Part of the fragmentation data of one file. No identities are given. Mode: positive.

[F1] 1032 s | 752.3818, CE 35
272.1606  7 / 599.6256  1 / 655.9946  1 / 656.3268  1 / 656.6583  1 / 661.9978  97 / 662.3314  100 / 662.6651  56 / 662.9992  21 / 663.3330  3 / 680.0040  1 / 685.6765  69 / 686.0103  75 / 686.3442  44 / 686.6783  16 / 687.0133  2 / 705.3720  1 / 705.8756  1.

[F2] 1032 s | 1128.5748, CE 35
1056.2117  30 / 1056.5449  25 / 1079.2161  47 / 1079.5496  47 / 1079.8828  26 / 1084.8856  38 / 1085.2196  71 / 1085.5533  58 / 1085.8870  31 / 1092.8896  36 / 1093.2227  72 / 1093.5558  67 / 1093.8895  42 / 1098.8929  60 / 1099.2263  100 / 1099.5601  90 / 1099.8931  49 / 1102.8938  34 / 1103.2269  33 / 1108.5647  25 / 1108.8979  39 / 1109.2312  34 / 1111.2268  32 / 1111.5596  34 / 1116.5688  32 / 1116.8998  69 / 1117.2312  70 / 1117.5634  43.

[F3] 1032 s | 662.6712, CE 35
263.1386  12 / 283.1396  3 / 311.1342  5 / 421.7006  3 / 464.2136  11 / 465.2165  2 / 488.2295  6 / 488.5642  5 / 527.7408  9 / 528.2420  5 / 539.5876  14 / 539.9220  12 / 540.2565  6 / 540.5912  2 / 568.2689  3 / 577.2747  100 / 577.7761  66 / 578.2772  22 / 578.7789  5 / 623.5826  3 / 623.8332  4 / 624.0839  3 / 635.4915  5 / 635.6587  2 / 635.8262  2 / 650.7358  3 / 650.9370  2 / 652.3356  3.

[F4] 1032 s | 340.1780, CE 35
134.0955  2 / 149.1318  2 / 173.0782  15 / 193.0832  5 / 194.0866  1 / 235.1168  3 / 245.2259  8 / 251.1253  11 / 252.1287  4 / 263.2364  23 / 264.2399  2 / 279.1098  11 / 280.2633  15 / 298.2735  29 / 298.8762  4 / 299.2769  2 / 299.8890  2 / 316.8870  8 / 316.9837  6 / 317.0015  1 / 317.1526  4 / 317.6542  2 / 322.1756  3 / 322.2739  20 / 323.0998  100 / 323.1692  7 / 330.6908  22 / 331.1922  3.

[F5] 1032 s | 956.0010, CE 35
352.1982  14 / 423.2353  8 / 845.1382  8 / 845.4724  11 / 845.8074  8 / 882.4827  7 / 885.4099  10 / 888.1520  9 / 888.4875  14 / 888.8211  10 / 894.1567  10 / 894.4909  13 / 894.8254  10 / 920.8254  9 / 921.1574  7 / 926.4962  69 / 926.8304  100 / 926.9931  12 / 927.1607  78 / 927.4956  52 / 927.8324  16 / 929.7375  6 / 933.7414  11 / 933.9910  20 / 934.2415  22 / 934.4920  16 / 934.7421  9 / 938.7434  9.

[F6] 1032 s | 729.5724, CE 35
263.1379  22 / 264.1412  3 / 421.7002  6 / 422.2015  4 / 460.7283  4 / 464.2127  5 / 518.7353  4 / 527.7400  18 / 528.2419  10 / 528.7433  3 / 568.2692  5 / 577.2743  100 / 577.7757  67 / 578.2772  26 / 578.7785  7 / 597.6211  3 / 634.2973  5 / 676.7018  14 / 677.0360  16 / 677.3703  9 / 700.1593  4 / 700.3590  9 / 700.5592  8 / 700.7595  6 / 700.9598  3 / 705.3343  8 / 706.3383  3 / 718.7297  3.

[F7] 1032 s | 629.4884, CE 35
263.1382  9 / 464.2133  15 / 465.2169  5 / 488.2294  41 / 488.5641  34 / 488.8980  16 / 489.2323  3 / 527.7405  6 / 528.2398  3 / 533.5831  3 / 533.9171  2 / 539.5875  100 / 539.9220  92 / 540.2560  44 / 540.5904  18 / 540.9242  5 / 577.2746  92 / 577.7760  55 / 578.2746  16 / 578.5615  6 / 578.7771  2 / 608.1460  9 / 608.3119  17 / 608.4789  24 / 608.6453  15 / 608.8125  9 / 608.9802  3 / 612.6070  3.

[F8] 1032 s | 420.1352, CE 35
149.0225  5 / 168.0623  59 / 194.0777  2 / 221.1068  1 / 227.0628  2 / 245.1141  7 / 253.0787  60 / 254.0819  3 / 275.0608  10 / 275.1636  3 / 279.0945  100 / 280.0976  11 / 293.1356  13 / 294.1384  1 / 318.1030  41 / 319.1064  2 / 322.1367  100 / 323.1403  11 / 344.1186  2 / 361.1253  23 / 362.1295  40 / 363.1324  3 / 388.1630  10 / 394.1433  2 / 397.1050  1 / 397.8015  1 / 402.1243  1 / 403.1365  13.

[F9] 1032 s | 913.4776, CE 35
276.1553  3 / 280.1080  3 / 298.1186  6 / 324.1336  2 / 341.1605  8 / 366.1810  2 / 369.1556  43 / 370.1590  4 / 375.2236  14 / 398.1823  4 / 426.1767  100 / 427.1801  10 / 437.2176  6 / 470.2608  2 / 488.3073  3 / 494.2392  6 / 511.2659  48 / 512.2690  6 / 539.2607  92 / 540.2636  11 / 545.3288  11 / 610.3343  6 / 616.3659  12 / 617.3691  2 / 638.3290  25 / 639.3316  4 / 895.4662  9 / 896.4686  2.

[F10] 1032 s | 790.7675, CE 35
353.2182  12 / 612.8382  14 / 613.3402  10 / 634.3672  14 / 651.8673  65 / 652.3687  49 / 652.8700  18 / 699.3671  11 / 705.4043  42 / 706.4072  16 / 708.4096  39 / 708.9109  32 / 709.4123  13 / 733.4093  17 / 733.9112  13 / 747.0694  18 / 747.4025  35 / 747.7357  29 / 748.0687  17 / 753.0727  75 / 753.4069  100 / 753.7411  67 / 754.0750  27 / 772.4389  39 / 772.9399  34 / 773.4419  15 / 779.4210  11 / 779.7527  11.

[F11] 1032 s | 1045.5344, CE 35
802.4310  17 / 866.4605  22 / 866.9616  20 / 930.9821  40 / 931.4832  37 / 931.9834  16 / 946.4294  99 / 947.4315  43 / 948.4314  14 / 955.9658  15 / 956.4690  15 / 978.8419  26 / 979.1752  37 / 979.5090  29 / 979.8443  15 / 995.0298  60 / 995.5301  66 / 996.0327  31 / 1001.1885  15 / 1001.5230  30 / 1001.8565  25 / 1002.1897  13 / 1007.1931  42 / 1007.5262  65 / 1007.8604  56 / 1008.1939  30 / 1033.4611  100 / 1034.4613  23.

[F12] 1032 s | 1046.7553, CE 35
993.5044  39 / 993.7539  83 / 994.0043  100 / 994.2543  84 / 994.5036  45 / 994.7533  20 / 995.0060  5.

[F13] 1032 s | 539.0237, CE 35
173.1282  3 / 223.1074  5 / 232.1401  16 / 312.1606  10 / 312.6622  3 / 347.1670  86 / 348.1699  12 / 355.6763  11 / 356.1781  4 / 460.2512  100 / 461.2543  21 / 462.2564  4 / 464.2134  4 / 472.9175  3 / 481.9155  15 / 482.2501  13 / 482.5844  4 / 488.2295  8 / 488.5641  5 / 504.9231  9 / 505.2564  7 / 505.5913  3 / 510.9255  13 / 511.2605  11 / 511.5961  4 / 530.0184  9 / 530.2681  12 / 530.5194  6.

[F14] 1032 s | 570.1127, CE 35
201.0870  21 / 324.6659  27 / 391.8612  15 / 466.1999  18 / 554.7724  15 / 554.9369  14 / 555.1060  28 / 555.2724  39 / 555.4388  40 / 555.6026  64 / 555.7685  100 / 555.9351  83 / 556.1020  66 / 556.2681  26 / 556.4366  14 / 557.7700  23 / 557.9360  27 / 558.1043  33 / 558.2698  20 / 558.4373  16 / 558.9405  20 / 559.1072  33 / 559.2737  48 / 559.4409  29 / 559.6082  23 / 559.7768  16 / 560.1092  15 / 560.4419  18.

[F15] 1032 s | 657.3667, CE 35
657.3664  100.

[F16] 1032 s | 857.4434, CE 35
263.1359  17 / 418.2059  7 / 464.2117  12 / 527.7386  15 / 528.2403  8 / 577.2728  32 / 577.7743  22 / 578.2753  7 / 677.8104  12 / 678.3126  9 / 705.3337  6 / 731.8399  36 / 732.3410  30 / 732.8420  11 / 757.8951  5 / 758.9279  8 / 759.4282  9 / 770.3985  6 / 784.4665  13 / 792.3413  14 / 793.3445  5 / 808.7567  5 / 808.8773  100 / 809.3784  96 / 809.8804  42 / 810.3809  9 / 841.4903  10 / 842.3944  8.

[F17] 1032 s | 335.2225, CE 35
263.0573  1 / 293.8990  4 / 306.9304  2 / 307.9270  1 / 318.1957  22 / 318.6975  15 / 319.1989  4 / 326.7091  100 / 327.2107  23.

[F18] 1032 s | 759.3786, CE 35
695.8464  1 / 699.5996  4 / 700.1009  4 / 700.3501  2 / 700.6012  4 / 733.8638  1 / 737.1181  2 / 737.3710  3 / 737.6204  3 / 737.8680  2 / 739.6134  1 / 741.1138  1 / 743.3670  3 / 743.6174  7 / 743.8663  8 / 744.1171  11 / 744.3673  7 / 744.6156  4 / 744.8686  3 / 747.3664  2 / 747.6203  4 / 747.8709  40 / 748.1193  87 / 748.3692  100 / 748.6196  72 / 748.8697  37 / 749.1196  14 / 749.3718  3.

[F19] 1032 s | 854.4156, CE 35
806.9095  39 / 807.4100  34 / 825.6571  29 / 829.1569  28 / 829.4051  34 / 832.1572  43 / 832.4076  68 / 832.6574  67 / 832.9063  49 / 833.1561  35 / 836.1560  42 / 836.4055  52 / 836.6560  48 / 836.9068  41 / 837.1578  34 / 838.1581  32 / 838.4085  39 / 838.6579  31 / 839.4053  32 / 839.6585  39 / 839.9096  51 / 840.1598  52 / 840.4095  33 / 842.4098  61 / 842.6603  99 / 842.9106  100 / 843.1601  59 / 843.4107  35.

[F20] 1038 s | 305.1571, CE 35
155.0695  9 / 173.0800  7 / 175.0335  19 / 182.1167  11 / 203.0697  26 / 204.0729  8 / 217.1064  8 / 217.1193  27 / 221.1528  6 / 236.9067  14 / 243.1350  9 / 247.0120  7 / 259.1303  7 / 261.1305  21 / 264.9611  7 / 265.1222  10 / 276.8962  33 / 280.8674  8 / 281.8747  39 / 282.9715  11 / 283.0232  22 / 283.1327  30 / 286.1508  15 / 287.1260  100 / 287.2366  11 / 288.1291  9 / 301.1433  6 / 305.1567  61.

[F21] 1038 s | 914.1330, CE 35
263.1354  6 / 434.2000  6 / 480.2057  9 / 527.7393  5 / 577.2723  11 / 577.7729  7 / 579.2750  5 / 685.8081  12 / 686.3095  8 / 731.8397  26 / 732.3405  23 / 732.8424  8 / 792.3417  9 / 794.4273  10 / 794.9263  7 / 816.8743  100 / 817.3741  80 / 817.7581  5 / 817.8771  33 / 818.3721  7 / 826.7535  8 / 827.0877  12 / 827.4229  6 / 842.3940  10 / 843.9606  20 / 844.4655  14 / 844.9639  7 / 901.9271  6.

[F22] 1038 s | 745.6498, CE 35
239.1134  72 / 350.1819  24 / 352.1975  100 / 423.2349  43 / 656.0482  27 / 656.3822  36 / 695.1254  34 / 695.3753  45 / 695.6255  30 / 699.0627  71 / 699.3963  91 / 699.7301  58 / 700.0635  24 / 709.3826  24 / 716.3831  26 / 720.3880  40 / 720.6383  71 / 720.8885  62 / 721.1384  36 / 723.3878  25 / 723.6378  42 / 723.8876  42 / 724.1371  24 / 728.1396  37 / 728.3894  38 / 728.6388  25 / 732.6386  24 / 732.8881  25.

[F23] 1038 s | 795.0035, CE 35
263.1385  24 / 421.7004  6 / 422.2022  3 / 464.2140  3 / 527.7404  21 / 528.2414  12 / 528.7429  2 / 568.2689  3 / 577.2747  100 / 577.7760  67 / 578.2773  23 / 578.7786  6 / 580.2617  3 / 634.2980  7 / 655.2827  3 / 705.3352  10 / 706.3379  2 / 765.7909  7 / 765.9903  8 / 766.1912  5 / 766.3937  2 / 776.4224  4 / 776.7563  6 / 777.0898  4 / 777.4240  2 / 785.7534  12 / 786.0875  13 / 786.4216  4.

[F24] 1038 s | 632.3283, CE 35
352.1609  8 / 445.7215  17 / 446.2230  7 / 558.2956  11 / 558.7970  6 / 585.9072  12 / 586.1073  21 / 586.3078  19 / 586.5080  11 / 586.7085  6 / 589.5091  60 / 589.7095  100 / 589.9096  90 / 590.1098  54 / 590.3103  23 / 590.5111  9 / 593.3038  11 / 605.9210  7 / 606.1213  7 / 609.3225  14 / 609.5230  25 / 609.7236  22 / 609.9236  14 / 610.1245  6 / 611.5200  6 / 611.7204  5 / 614.8378  9 / 615.3398  6.

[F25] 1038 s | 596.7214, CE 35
195.0874  20 / 239.1137  71 / 352.1978  42 / 423.2353  13 / 492.2883  17 / 492.5388  19 / 492.7893  11 / 524.5492  31 / 524.7994  35 / 525.0497  22 / 525.3003  10 / 573.3084  10 / 576.5124  59 / 576.7124  100 / 576.9124  85 / 577.1127  50 / 577.3130  23 / 581.1095  12 / 581.3095  13 / 582.7129  10 / 582.9121  11 / 584.5113  9 / 584.7113  11 / 584.9119  11 / 586.1117  21 / 586.3120  35 / 586.5122  30 / 586.7129  18.

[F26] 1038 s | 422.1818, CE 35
132.0806  1 / 159.0916  4 / 170.0599  10 / 219.0861  6 / 247.1320  1 / 299.1023  1 / 320.1366  1 / 329.1422  1 / 346.1431  4 / 357.1250  4 / 366.1408  34 / 395.0302  1 / 395.6583  2 / 404.1694  6 / 404.6628  13 / 405.1649  5 / 407.1762  2 / 413.1760  14 / 413.6680  100 / 414.1695  39 / 414.6705  8.

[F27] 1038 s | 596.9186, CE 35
195.0875  22 / 222.0870  9 / 239.1136  77 / 352.1976  48 / 423.2348  14 / 492.5350  21 / 492.7853  22 / 493.0358  10 / 524.7956  36 / 525.0460  33 / 525.2968  20 / 556.3011  14 / 556.5000  13 / 556.7001  10 / 576.7091  80 / 576.9093  100 / 577.1097  81 / 577.3102  45 / 577.5102  16 / 581.3059  12 / 582.9105  13 / 584.7090  12 / 584.9088  15 / 585.1087  10 / 586.3090  33 / 586.5093  45 / 586.7095  40 / 586.9104  22.

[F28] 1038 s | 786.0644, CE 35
272.1607  9 / 646.6619  3 / 655.9938  8 / 656.3281  9 / 656.6619  4 / 679.6734  6 / 680.0071  7 / 680.3408  4 / 689.6769  11 / 690.0104  12 / 690.3450  7 / 695.6804  86 / 696.0141  100 / 696.3476  58 / 696.6816  21 / 697.0160  4 / 713.3554  7 / 713.6892  9 / 714.0235  5 / 719.3593  54 / 719.6930  67 / 720.0268  41 / 720.3606  16 / 737.0457  4 / 737.3810  5 / 746.3779  6 / 746.7125  9 / 747.0465  7.

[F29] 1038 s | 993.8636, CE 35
352.1967  36 / 423.2340  22 / 845.1374  20 / 845.4719  23 / 845.8061  18 / 882.4811  21 / 885.4088  29 / 888.1527  23 / 888.4880  33 / 888.8198  26 / 914.8276  22 / 915.1615  20 / 926.4961  75 / 926.8299  100 / 927.1633  71 / 927.4975  24 / 960.5151  24 / 960.8488  18 / 964.5129  18 / 970.5178  24 / 970.8502  22 / 979.1882  21 / 979.5220  33 / 979.8558  30 / 980.1892  17 / 982.1862  22 / 982.5187  31 / 982.8513  22.

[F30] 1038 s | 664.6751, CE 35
261.0902  21 / 279.1008  8 / 316.1138  5 / 447.1540  5 / 465.1652  6 / 559.3037  8 / 562.6450  5 / 562.9795  5 / 571.9770  23 / 572.3114  24 / 572.6455  11 / 605.6600  13 / 605.9942  11 / 606.3285  5 / 608.9879  15 / 609.3218  14 / 609.6564  6 / 614.9913  100 / 615.3254  94 / 615.6596  47 / 615.8447  16 / 615.9932  15 / 616.3453  10 / 650.3559  14 / 650.8562  11 / 651.3568  4 / 652.6684  5 / 653.0021  5.

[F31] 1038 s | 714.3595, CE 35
263.1378  18 / 421.6998  5 / 464.2132  10 / 527.7400  13 / 528.2416  7 / 568.2688  4 / 577.2743  100 / 577.7758  66 / 578.2771  25 / 578.7780  6 / 634.2975  4 / 675.8415  6 / 676.0078  8 / 676.1750  6 / 676.3419  4 / 678.6766  13 / 678.8431  28 / 679.0097  38 / 679.1766  33 / 679.3434  21 / 679.5102  11 / 679.6775  5 / 690.0145  3 / 690.1823  3 / 690.3486  4 / 695.3548  4 / 695.5211  6 / 695.6881  6.

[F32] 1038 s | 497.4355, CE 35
198.1238  16 / 239.1139  6 / 261.1489  3 / 263.1390  2 / 328.1815  22 / 328.6832  8 / 342.1788  11 / 342.6804  3 / 350.1818  11 / 352.1978  21 / 353.2009  3 / 385.6951  5 / 405.2248  1 / 423.2351  100 / 424.2382  21 / 425.2406  3 / 447.2350  2 / 460.2528  2 / 460.4519  4 / 460.6526  5 / 460.8525  2 / 488.0320  3 / 488.2825  2.

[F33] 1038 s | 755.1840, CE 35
263.1381  21 / 264.1416  2 / 421.7002  6 / 422.2021  3 / 443.2031  2 / 464.2134  4 / 518.7343  4 / 524.7584  4 / 527.7402  19 / 528.2417  11 / 528.7429  4 / 568.2691  3 / 568.7710  3 / 577.2745  100 / 577.7759  70 / 578.2770  25 / 578.7785  6 / 634.2980  6 / 705.3350  8 / 719.3883  15 / 719.7223  17 / 720.0558  11 / 720.3913  3 / 725.7719  3 / 725.9697  8 / 726.1712  8 / 726.3716  6 / 726.5713  3.

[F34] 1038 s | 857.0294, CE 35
263.1373  23 / 421.6997  8 / 464.2128  5 / 527.7397  27 / 528.2412  15 / 577.2740  100 / 577.7755  71 / 578.2768  26 / 578.7787  7 / 634.2976  9 / 705.3348  12 / 782.9008  10 / 783.1506  15 / 783.4010  15 / 783.6531  6 / 792.3424  15 / 793.3450  7 / 805.0044  7 / 805.2041  6 / 808.1676  5 / 814.4115  6 / 814.6103  8 / 827.8169  12 / 828.0152  12 / 828.2165  7 / 834.4254  8 / 834.6252  7 / 842.3931  7.

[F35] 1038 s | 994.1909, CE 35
352.1979  9 / 423.2347  6 / 845.1376  5 / 845.4722  7 / 845.8065  5 / 882.4812  6 / 885.4089  7 / 888.1527  6 / 888.4863  9 / 888.8203  7 / 915.1557  6 / 915.4921  5 / 920.4910  5 / 920.8259  10 / 921.1570  9 / 921.4916  6 / 926.4942  63 / 926.8282  100 / 927.1621  76 / 927.4961  40 / 927.8301  10 / 977.7733  5 / 978.0242  10 / 978.2726  7 / 978.5264  9 / 980.1856  5 / 982.5176  7 / 982.8499  6.

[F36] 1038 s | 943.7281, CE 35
785.6566  24 / 785.9067  24 / 803.1661  36 / 803.4161  60 / 803.6659  58 / 803.9155  35 / 837.1832  18 / 842.3937  21 / 843.9309  20 / 844.1816  39 / 844.4326  37 / 844.6826  25 / 871.1981  36 / 871.4488  70 / 871.6988  73 / 871.9490  53 / 872.1993  26 / 873.7913  75 / 874.1240  100 / 874.4582  82 / 874.7915  37 / 878.1959  37 / 878.4463  73 / 878.6964  76 / 878.9465  55 / 879.1970  27 / 907.1444  26 / 907.4795  23.

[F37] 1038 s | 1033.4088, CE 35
999.5945  14 / 999.7971  17 / 999.9972  16 / 1000.1983  17 / 1000.3969  14 / 1010.0019  14 / 1013.8002  18 / 1014.0008  16 / 1015.8009  16 / 1015.9991  22 / 1016.1978  20 / 1016.4021  15 / 1016.6049  32 / 1016.8046  59 / 1017.0031  91 / 1017.2018  100 / 1017.4008  84 / 1017.6000  61 / 1017.7994  37 / 1017.9986  19 / 1019.0101  16 / 1019.2041  54 / 1019.4021  79 / 1019.6001  96 / 1019.7988  77 / 1019.9975  55 / 1020.1966  33 / 1020.3949  16.

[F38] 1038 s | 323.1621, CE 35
108.0802  2 / 119.0486  2 / 122.0958  1 / 150.0908  6 / 168.1014  62 / 169.1048  5 / 182.1171  100 / 183.1205  9 / 186.1120  7 / 192.0802  3 / 263.1537  2 / 265.1046  1 / 277.0955  7 / 294.8939  5 / 294.9409  2 / 305.1358  1 / 314.1565  11 / 314.6585  4 / 316.1542  14 / 317.1574  2.

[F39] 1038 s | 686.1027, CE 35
263.1373  19 / 455.7756  6 / 469.7731  7 / 480.2079  27 / 481.2107  6 / 484.2872  6 / 488.2286  12 / 488.5634  12 / 498.2841  28 / 498.7861  13 / 527.7396  11 / 528.2413  6 / 540.5968  6 / 540.8287  31 / 541.3301  18 / 544.9188  74 / 545.2528  67 / 545.5870  31 / 545.9215  10 / 554.8265  54 / 555.3278  32 / 555.8289  12 / 577.2741  100 / 577.7758  66 / 578.2768  22 / 591.6210  7 / 611.3508  7 / 639.8614  9.

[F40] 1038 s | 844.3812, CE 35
671.2868  7 / 680.3244  18 / 694.2786  8 / 705.7965  12 / 706.2980  9 / 714.8029  9 / 732.3123  15 / 732.8107  17 / 733.3097  8 / 741.3174  75 / 741.8182  61 / 742.3185  20 / 750.3226  49 / 750.8241  38 / 751.3257  13 / 757.3310  7 / 788.8536  6 / 789.3516  9 / 792.8679  15 / 793.3478  73 / 794.3499  24 / 797.8594  43 / 798.3596  45 / 798.8589  18 / 806.8648  100 / 807.3661  88 / 807.8671  34 / 820.3817  11.

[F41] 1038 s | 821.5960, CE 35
274.0920  2 / 672.7470  14 / 672.9474  23 / 673.1481  21 / 673.3483  12 / 673.5483  4 / 673.7497  2 / 701.9557  2 / 705.1593  47 / 705.3588  98 / 705.5583  100 / 705.7580  69 / 705.9578  34 / 706.1581  14 / 706.3586  5 / 731.3676  2 / 763.3774  14 / 763.5776  31 / 763.7777  45 / 763.9777  40 / 764.1782  27 / 764.3785  11 / 764.5781  4 / 789.9124  12 / 790.1625  18 / 790.4129  14 / 790.6641  7 / 790.9163  3.

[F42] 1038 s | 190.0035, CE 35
119.0856  1 / 120.0806  1 / 130.9662  3 / 133.1010  2 / 144.0804  1 / 144.9882  1 / 147.0802  1 / 147.1162  1 / 148.9324  8 / 148.9768  4 / 149.9402  2 / 161.0960  1 / 161.1321  1 / 166.9431  6 / 167.9770  3 / 171.9929  50 / 172.0756  2 / 172.0969  2 / 190.0035  100.

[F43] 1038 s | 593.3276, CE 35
288.2024  7 / 317.6870  24 / 318.1882  9 / 353.2052  12 / 359.2398  59 / 360.2427  10 / 414.2164  15 / 478.2454  14 / 487.2982  100 / 488.3012  24 / 489.2715  8 / 512.9539  20 / 513.2888  16 / 513.6224  7 / 534.7871  9 / 546.6367  8 / 546.9704  9 / 550.2937  7 / 555.9681  42 / 556.3022  43 / 556.6366  20 / 560.5533  13 / 560.8034  16 / 561.0548  16 / 579.6471  39 / 579.9814  49 / 580.3157  25 / 580.6496  8.

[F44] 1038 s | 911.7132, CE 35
753.6409  25 / 753.8913  22 / 771.1495  36 / 771.4000  57 / 771.6505  52 / 771.9013  33 / 805.1678  16 / 811.9157  19 / 812.1663  41 / 812.4169  37 / 812.6672  24 / 831.1037  80 / 831.4380  100 / 831.7719  70 / 832.1061  37 / 839.1820  37 / 839.4323  68 / 839.6827  71 / 839.9330  48 / 840.1833  24 / 842.3907  20 / 846.1808  41 / 846.4311  85 / 846.6812  92 / 846.9316  60 / 847.1817  30 / 864.4614  27 / 864.7951  17.

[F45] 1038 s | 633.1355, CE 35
242.1499  12 / 324.6659  31 / 389.1874  12 / 391.8610  12 / 482.2197  11 / 512.7994  16 / 538.7620  10 / 563.7940  13 / 581.3347  11 / 581.8280  11 / 587.2879  100 / 587.7892  52 / 588.2897  24 / 595.2848  20 / 595.7842  13 / 596.9958  10 / 607.1166  14 / 607.3165  12 / 607.5157  11 / 610.7201  13 / 618.9282  11 / 619.1290  19 / 619.3284  18 / 619.5292  13 / 621.7994  11 / 622.2953  11 / 624.6596  13 / 624.9935  11.

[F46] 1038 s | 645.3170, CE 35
182.1157  80 / 183.1190  4 / 200.1260  6 / 316.1529  82 / 317.1567  6 / 330.1683  7 / 420.1338  7 / 430.2403  3 / 446.1951  24 / 460.2101  21 / 461.2139  4 / 464.2056  99 / 465.2096  11 / 478.2213  88 / 478.7903  1 / 479.2244  9 / 517.2724  9 / 539.9224  1 / 540.2565  12 / 540.5906  15 / 540.9243  10 / 574.7483  1 / 601.3292  3 / 613.2902  100 / 614.2933  14 / 627.2999  3 / 630.3441  3 / 632.1075  1.

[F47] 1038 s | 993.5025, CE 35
835.4314  25 / 835.6813  24 / 842.3943  19 / 852.9404  31 / 853.1904  58 / 853.4406  56 / 853.6907  36 / 853.9408  18 / 893.9561  36 / 894.2065  36 / 894.4573  25 / 920.9734  26 / 921.2232  59 / 921.4729  66 / 921.7228  46 / 921.9730  25 / 927.9718  27 / 928.2216  60 / 928.4716  67 / 928.7212  47 / 928.9714  25 / 940.1569  62 / 940.4907  100 / 940.8243  81 / 941.1578  45 / 941.4914  19 / 973.5132  25 / 973.8475  20.

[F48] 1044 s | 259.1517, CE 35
106.0649  6 / 111.0440  2 / 154.9692  10 / 169.0865  2 / 185.1147  100 / 186.1183  4 / 186.9230  3 / 204.9332  10 / 218.0080  2 / 222.9434  14 / 235.8705  10 / 235.9131  6 / 236.9481  2 / 240.0869  3 / 241.0231  11 / 241.1577  2 / 241.1950  2 / 242.0186  3 / 242.0817  2 / 242.1035  4 / 242.1176  2 / 253.9238  2 / 254.0335  3 / 254.8884  5 / 254.9316  4 / 254.9582  2.

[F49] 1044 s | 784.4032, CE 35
421.1864  22 / 473.7185  41 / 474.2199  20 / 550.2291  14 / 612.8383  17 / 664.0258  13 / 679.2718  14 / 681.3674  24 / 681.8694  15 / 695.3797  27 / 695.7139  33 / 696.0472  22 / 701.3831  37 / 701.7173  39 / 702.0514  25 / 730.3934  56 / 730.7283  62 / 731.0626  40 / 731.3965  16 / 734.3835  22 / 734.6336  35 / 734.8841  32 / 735.1350  19 / 736.2930  100 / 737.2962  33 / 745.8886  19 / 746.3904  13 / 751.3940  13.

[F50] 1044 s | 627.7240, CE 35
201.0871  17 / 290.1460  13 / 368.6500  11 / 421.1864  58 / 422.1893  11 / 473.7186  18 / 535.2901  13 / 535.6243  11 / 550.2293  100 / 551.2319  25 / 572.3109  23 / 572.5613  27 / 572.8120  19 / 593.5830  69 / 593.8336  89 / 594.0842  61 / 594.3350  29 / 596.0787  15 / 596.3295  21 / 596.5803  14 / 600.5818  62 / 600.8322  81 / 601.0814  52 / 601.3331  30 / 610.5858  11 / 614.8368  13 / 615.0874  20 / 615.3391  14.

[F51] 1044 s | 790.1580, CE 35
334.1492  9 / 352.1599  16 / 445.7205  23 / 446.2216  12 / 558.2947  14 / 593.3037  12 / 614.8367  11 / 664.3407  24 / 685.0354  9 / 685.3683  9 / 732.1313  14 / 732.3817  28 / 732.6320  25 / 732.8830  15 / 736.6342  59 / 736.8845  100 / 737.1348  92 / 737.3853  52 / 737.6359  23 / 742.9140  35 / 743.4156  27 / 743.9167  12 / 757.0658  11 / 757.3988  14 / 761.4007  16 / 761.6516  24 / 761.9024  25 / 762.1529  16.
